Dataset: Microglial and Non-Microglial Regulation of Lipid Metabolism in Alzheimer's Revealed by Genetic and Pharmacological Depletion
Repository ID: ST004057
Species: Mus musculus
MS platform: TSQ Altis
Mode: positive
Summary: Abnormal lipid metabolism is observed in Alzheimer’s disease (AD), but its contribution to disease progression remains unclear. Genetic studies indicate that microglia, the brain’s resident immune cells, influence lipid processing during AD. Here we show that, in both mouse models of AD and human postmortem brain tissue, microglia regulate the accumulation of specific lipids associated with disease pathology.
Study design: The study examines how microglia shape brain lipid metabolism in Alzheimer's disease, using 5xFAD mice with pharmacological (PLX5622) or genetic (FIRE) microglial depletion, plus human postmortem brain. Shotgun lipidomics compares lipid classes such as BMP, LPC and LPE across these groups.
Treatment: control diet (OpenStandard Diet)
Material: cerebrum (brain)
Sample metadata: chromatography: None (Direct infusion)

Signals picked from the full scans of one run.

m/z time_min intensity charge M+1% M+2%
878.2 5.69 2.0e5 - - -
894.3 5.69 1.9e5 - - -
657.4 5.70 3.7e5 - - -
710.1 5.70 3.2e5 - - -
662.5 5.70 2.7e5 - - -
890.6 5.70 2.5e5 - - -
873.2 5.70 2.2e5 - - -
927.9 5.70 2.2e5 - - -
651.1 5.70 2.2e5 - - -
872.2 5.70 2.1e5 - - -
967.1 5.70 2.1e5 - - -
644.5 5.72 2.8e5 - - -
643.7 5.72 2.8e5 - - -
665.4 5.72 2.4e5 - - -
985.4 5.72 1.9e5 - - -
995.3 5.73 2.0e5 - - -
717.2 5.74 3.9e5 - - -
864.6 5.74 3.5e5 - - -
661.1 5.74 3.2e5 - - -
699.3 5.74 2.7e5 - - -
658.6 5.74 2.6e5 - - -
882.8 5.74 2.5e5 - - -
957.8 5.74 2.5e5 - - -
931.6 5.74 2.2e5 - - -
987.6 5.74 2.2e5 - - -
713.9 5.74 2.1e5 - - -
901.5 5.76 2.8e5 - - -
926.0 5.76 2.5e5 - - -
888.7 5.76 2.2e5 - - -
955.3 5.76 2.1e5 1 67 -
981.5 5.76 2.0e5 - - -
934.9 5.76 2.0e5 - - -
953.9 5.77 2.6e5 - - -
971.9 5.77 2.5e5 - - -
964.7 5.77 2.4e5 - - -
936.6 5.77 2.4e5 1 81 -
667.2 5.77 2.3e5 - - -
950.5 5.77 2.2e5 - - -
975.1 5.77 2.1e5 1 90 -
691.0 5.77 2.0e5 - - -
963.6 5.77 1.9e5 - - -
778.7 5.78 5.9e5 - - -
749.2 5.78 5.0e5 - - -
710.6 5.78 4.4e5 - - -
617.2 5.78 3.8e5 - - -
857.5 5.78 3.7e5 - - -
991.8 5.78 2.5e5 - - -
856.0 5.78 2.4e5 - - -
876.2 5.78 2.3e5 - - -
624.4 5.78 2.2e5 - - -
614.8 5.78 2.2e5 - - -
993.3 5.78 2.1e5 - - -
846.0 5.78 2.0e5 - - -
707.5 5.80 4.0e5 - - -
854.4 5.80 3.8e5 - - -
869.0 5.80 2.2e5 - - -
893.8 5.80 2.2e5 - - -
639.3 5.80 2.1e5 - - -
926.9 5.80 2.0e5 - - -
640.7 5.80 1.9e5 - - -
826.7 5.81 3.0e5 - - -
872.7 5.81 2.8e5 - - -
902.9 5.81 2.7e5 - - -
956.8 5.81 2.3e5 - - -
957.4 5.81 2.3e5 - - -
934.2 5.81 2.3e5 - - -
996.9 5.81 2.2e5 - - -
929.2 5.81 2.0e5 - - -
651.9 5.81 1.9e5 - - -
627.1 5.82 2.0e5 - - -
922.7 5.82 1.9e5 - - -
905.7 5.84 2.3e5 - - -
671.9 5.84 2.2e5 - - -
927.3 5.84 2.1e5 - - -
995.9 5.84 2.0e5 - - -
910.2 5.84 2.0e5 - - -
628.3 5.84 2.0e5 - - -
920.2 5.85 2.4e5 - - -
621.0 5.85 2.1e5 - - -
778.7 5.86 7.2e5 - - -
673.6 5.86 3.2e5 - - -
876.7 5.86 2.6e5 - - -
940.5 5.86 2.5e5 - - -
879.7 5.86 2.5e5 - - -
873.4 5.86 2.3e5 - - -
964.0 5.86 1.9e5 - - -
900.3 5.86 1.9e5 - - -
728.6 5.88 2.5e5 - - -
904.7 5.88 2.5e5 - - -
725.9 5.88 2.3e5 - - -
748.8 5.88 2.2e5 - - -
894.1 5.88 2.1e5 - - -
866.1 5.88 2.1e5 - - -
713.2 5.88 2.1e5 - - -
932.4 5.88 2.0e5 - - -
665.2 5.88 2.0e5 - - -
662.8 5.88 1.9e5 - - -
859.7 5.89 3.3e5 - - -
877.7 5.89 2.6e5 - - -
945.8 5.89 2.5e5 1 80 -
